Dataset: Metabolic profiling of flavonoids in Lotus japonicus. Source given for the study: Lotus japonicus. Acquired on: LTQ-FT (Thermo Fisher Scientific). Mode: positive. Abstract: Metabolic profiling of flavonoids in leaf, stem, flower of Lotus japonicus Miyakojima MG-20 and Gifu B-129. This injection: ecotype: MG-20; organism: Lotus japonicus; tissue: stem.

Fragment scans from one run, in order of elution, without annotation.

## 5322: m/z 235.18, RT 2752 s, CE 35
85.97 100
86.97 7

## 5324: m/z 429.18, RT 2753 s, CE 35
144.96 8
163.01 13
181.00 100
182.02 4
230.91 4
270.92 1
296.95 2
375.01 4
375.76 1
392.91 6
410.90 8
411.87 2

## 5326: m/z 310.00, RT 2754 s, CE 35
174.91 4
175.92 2
176.85 10
179.98 3
180.97 2
181.94 2
194.92 1
201.90 13
202.84 3
203.91 23
204.81 2
207.99 5
209.01 7
210.01 6
211.00 5
217.78 2
224.94 4
239.88 4
240.88 1
241.93 1
243.92 33
245.00 23
245.99 69
246.93 21
247.95 2
265.77 2
266.00 2
266.48 1
266.88 8
267.87 70
268.86 8
280.90 14
281.91 100
282.91 12
291.08 2
292.18 2

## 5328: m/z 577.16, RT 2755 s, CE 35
415.05 100
416.09 13
540.90 1
559.05 3
569.19 1

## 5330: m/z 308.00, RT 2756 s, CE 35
106.04 2
166.85 2
174.90 13
175.81 1
176.96 3
178.91 2
179.96 4
180.83 1
187.99 1
201.86 34
202.82 3
208.06 9
208.95 14
209.88 2
210.08 1
215.91 3
222.92 5
237.90 4
243.95 100
244.92 24
245.82 2
249.17 1
261.00 1
265.07 1
265.85 52
266.79 7
267.89 2
279.28 2
279.96 83
280.99 12
281.88 2
287.49 1
291.11 1
294.01 1
298.98 9
299.54 5

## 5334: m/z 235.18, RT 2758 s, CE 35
85.91 100
86.94 6

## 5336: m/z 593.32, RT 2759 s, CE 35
212.97 7
217.09 11
235.13 20
253.19 7
270.99 22
273.23 8
287.04 7
291.18 23
292.10 8
305.01 10
309.18 38
327.18 100
328.18 11
343.15 7
345.18 19
361.22 7
395.03 15
395.33 13
417.22 8
430.07 9
430.87 9
431.18 10
435.16 18
435.50 8
436.19 8
503.18 13
521.17 11
539.16 34
557.10 36
558.13 9
559.23 7
575.02 31
575.21 34
575.99 10
576.22 10
577.02 7

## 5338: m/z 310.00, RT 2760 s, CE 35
174.96 4
176.92 9
179.97 4
181.06 2
181.81 2
181.99 1
201.88 13
202.86 4
203.86 20
208.03 4
209.00 10
210.05 6
210.73 2
211.04 6
218.04 3
222.67 1
239.91 3
241.98 2
243.99 35
244.95 21
245.96 61
246.93 17
248.02 2
252.88 2
253.08 2
265.91 4
266.82 9
267.81 63
268.65 5
268.87 7
280.91 13
281.90 100
282.91 12
290.92 2
291.18 3
299.69 3

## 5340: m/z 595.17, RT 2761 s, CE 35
287.01 1
291.24 1
309.09 2
327.15 4
327.97 1
328.23 1
415.04 12
416.05 2
433.10 100
434.05 15
435.26 1
539.14 1
540.20 1
557.02 2
557.18 2
558.04 1
558.76 3
559.03 3
575.17 2
576.19 2
576.96 6
578.00 1

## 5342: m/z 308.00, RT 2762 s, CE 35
105.93 1
174.92 10
176.94 3
178.92 2
179.97 3
201.91 31
202.93 3
207.95 9
209.02 11
209.92 3
215.80 3
216.08 1
216.98 1
222.85 4
237.86 4
239.98 2
243.99 90
244.98 25
245.95 3
246.18 2
246.36 2
260.99 2
265.90 66
266.86 7
279.90 100
280.92 11
281.91 2
283.94 1
285.11 1
286.58 1
287.03 1
290.04 3
290.92 2
291.13 2
298.95 4
299.47 2

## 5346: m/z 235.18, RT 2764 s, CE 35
85.96 100
86.97 6
194.92 1

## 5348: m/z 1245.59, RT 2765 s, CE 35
437.18 54
455.15 13
455.42 18
581.10 100
598.63 20
599.01 42
599.26 34
737.87 7
774.68 39
774.94 31
775.20 22
810.70 15
811.40 21
811.77 10
829.51 12
936.70 26
937.02 36
1064.76 11
1080.96 11
1081.49 12
1082.27 8
1082.56 16
1082.77 15
1083.06 18
1085.45 10
1098.93 42
1099.27 24
1100.41 8
1131.71 10
1139.06 16
1143.33 11
1219.31 16
1220.78 8
1224.23 14
1226.03 21
1226.40 11

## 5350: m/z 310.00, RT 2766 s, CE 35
174.89 5
176.90 11
180.00 4
201.93 15
202.94 3
203.91 26
204.64 2
204.91 3
208.01 6
209.02 9
210.11 4
211.04 4
217.87 2
222.95 2
236.76 2
239.83 4
241.64 2
244.03 40
245.00 24
245.97 74
246.93 14
247.82 2
253.05 3
265.15 2
265.82 2
266.84 9
267.90 67
268.89 7
269.88 2
279.02 2
280.89 12
281.90 100
282.91 7
284.01 2
291.01 3
302.03 2

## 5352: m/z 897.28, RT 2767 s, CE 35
290.95 41
291.11 36
308.92 60
323.12 90
375.11 38
407.17 33
418.92 35
437.19 33
494.96 53
495.17 34
557.04 93
558.90 32
559.10 36
565.04 59
583.05 38
600.84 39
601.13 69
619.08 95
648.74 38
649.04 32
654.98 36
655.18 46
684.94 38
816.67 34
825.61 43
848.92 32
849.14 40
866.86 48
867.08 45
877.26 100
878.23 80
878.69 35
878.92 36
879.23 67
879.53 41
880.22 51

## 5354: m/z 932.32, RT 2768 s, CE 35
291.05 7
308.88 12
310.94 5
323.05 10
325.04 6
335.22 4
400.97 4
495.11 5
538.95 5
556.68 7
557.00 11
558.68 5
559.00 9
582.99 4
588.81 5
589.01 6
600.54 5
600.73 4
601.02 7
618.85 10
619.27 4
630.85 7
631.16 5
648.70 7
648.99 10
649.26 7
830.99 4
831.21 4
848.95 6
866.61 12
866.95 12
879.19 4
896.82 100
897.57 12
897.93 8
913.25 6

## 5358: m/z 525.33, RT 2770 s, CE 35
260.95 2
327.30 2
344.58 1
345.18 48
360.05 1
362.80 10
363.08 10
404.19 1
411.24 2
415.17 2
434.27 2
435.58 1
439.03 3
442.50 1
443.07 2
444.12 1
472.57 2
480.09 3
480.26 2
480.83 3
481.23 11
482.13 2
482.29 2
482.78 4
483.09 7
489.00 2
489.28 2
492.59 2
494.02 2
497.10 1
506.05 2
507.15 100
508.08 3
509.09 1
514.96 2
516.11 2

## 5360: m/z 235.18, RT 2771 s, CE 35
85.97 100
86.97 6
194.92 1

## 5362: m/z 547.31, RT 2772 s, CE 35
258.83 26
259.00 25
299.20 7
310.67 7
311.04 17
311.18 23
352.03 11
367.24 27
368.34 8
385.14 100
386.10 21
395.14 8
398.86 6
401.04 8
401.19 7
415.01 19
415.36 9
418.98 6
464.52 8
465.95 10
476.64 7
478.01 9
481.68 10
490.96 8
496.32 8
501.13 8
503.27 9
514.14 13
517.06 7
519.31 13
523.03 16
528.64 7
528.82 6
529.05 8
530.03 11
539.06 8

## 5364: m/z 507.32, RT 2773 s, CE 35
200.86 4
201.08 2
217.07 8
235.08 5
252.98 6
253.19 8
271.04 4
281.96 4
291.22 5
309.14 28
310.15 4
325.15 2
327.14 100
327.91 4
328.22 11
343.09 3
345.18 22
346.26 2
360.91 2
361.13 2
369.17 3
369.37 3
415.15 2
417.20 6
422.93 3
423.23 4
435.12 18
437.92 3
439.75 3
439.87 3
453.15 14
471.18 40
472.16 4
489.05 23
489.76 4
490.21 7

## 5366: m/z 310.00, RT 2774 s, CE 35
105.90 2
174.82 4
174.99 4
176.84 16
179.85 2
180.00 2
182.10 2
194.91 3
201.88 13
202.86 4
203.38 2
203.92 20
207.83 4
208.90 6
209.94 8
211.07 4
235.04 2
239.85 4
240.82 2
243.94 26
244.96 24
245.96 56
247.01 19
248.02 2
253.04 2
265.91 2
266.65 4
266.87 6
267.83 56
268.59 4
268.82 5
280.95 14
281.91 100
282.94 13
291.05 5
293.04 3

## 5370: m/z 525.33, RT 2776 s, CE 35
327.11 2
345.19 61
349.03 2
362.34 1
362.95 9
415.09 1
438.88 1
439.11 1
442.86 1
471.14 1
481.13 4
482.09 2
482.27 1
482.46 2
489.01 2
489.18 2
494.05 4
504.46 1
506.02 1
507.14 100
507.82 1
508.15 1
509.76 1

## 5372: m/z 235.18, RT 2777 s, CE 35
85.96 100
87.00 5
195.00 1

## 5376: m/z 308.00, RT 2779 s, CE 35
106.00 2
165.83 2
174.87 11
176.91 3
177.09 3
179.92 3
201.91 38
202.94 4
207.97 11
208.96 11
209.95 2
210.11 2
215.90 3
221.02 2
222.73 3
222.96 3
226.95 1
237.94 4
239.85 2
243.99 99
245.00 31
245.99 3
253.12 1
265.89 65
266.89 9
267.87 1
279.90 100
280.92 15
281.87 2
288.95 1
290.34 2
290.64 1
290.94 3
291.17 2
299.06 1
299.42 1

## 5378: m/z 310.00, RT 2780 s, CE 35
174.88 7
175.88 1
176.87 12
180.09 3
181.99 2
201.99 13
203.00 5
203.95 26
204.77 2
204.95 2
207.96 6
209.08 8
209.97 5
210.99 6
216.10 2
217.81 2
220.98 2
224.85 2
239.89 5
241.93 2
243.99 39
245.00 22
245.99 69
246.99 21
253.02 3
265.89 2
266.50 2
266.91 8
267.88 56
268.84 7
280.95 13
281.84 100
282.92 11
287.99 1
291.04 2
293.01 2

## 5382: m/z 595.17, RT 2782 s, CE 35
415.07 11
416.08 1
433.04 100
434.04 11
576.71 1
577.02 2
577.35 1

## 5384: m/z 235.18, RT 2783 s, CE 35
85.95 100
86.96 5
194.92 2

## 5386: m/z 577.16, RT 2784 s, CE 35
415.05 100
416.05 13
549.10 1
549.30 1
559.09 1
569.24 1

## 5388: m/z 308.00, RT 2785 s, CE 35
165.92 2
166.89 1
174.95 11
176.89 3
177.13 2
179.88 3
180.17 1
201.83 32
202.90 4
208.01 12
208.93 19
215.98 2
216.97 2
217.14 1
221.00 3
222.56 2
222.83 3
227.14 1
237.86 5
239.83 2
243.91 100
244.92 28
245.88 3
250.58 1
265.82 64
266.66 5
266.95 7
267.89 2
276.06 2
279.95 97
280.95 13
281.91 2
287.01 1
289.13 1
290.86 3
300.04 2

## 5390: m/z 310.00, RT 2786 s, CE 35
105.76 3
174.91 6
176.92 11
180.05 2
201.92 11
202.86 6
203.86 24
204.27 2
207.81 4
208.10 5
209.07 8
209.96 3
210.95 3
215.83 2
221.07 3
222.87 2
224.83 6
239.81 9
244.04 36
245.05 19
246.01 76
246.91 23
247.91 4
266.01 3
266.90 8
267.82 68
268.82 9
269.91 3
273.18 2
280.24 2
280.92 16
281.90 100
282.95 12
283.89 4
293.08 2
302.50 2

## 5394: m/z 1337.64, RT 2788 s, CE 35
405.37 14
422.92 22
423.23 45
441.01 27
441.23 33
581.27 45
581.52 16
598.91 81
599.14 88
599.36 87
604.93 19
605.11 16
616.85 99
634.80 24
635.12 14
671.06 15
778.92 16
780.93 20
797.05 43
797.36 15
852.83 23
853.06 35
924.72 14
942.82 16
1010.19 14
1010.91 18
1029.01 21
1129.73 15
1141.40 27
1173.18 43
1173.44 59
1174.15 28
1174.40 36
1191.00 100
1315.15 20
1320.19 16
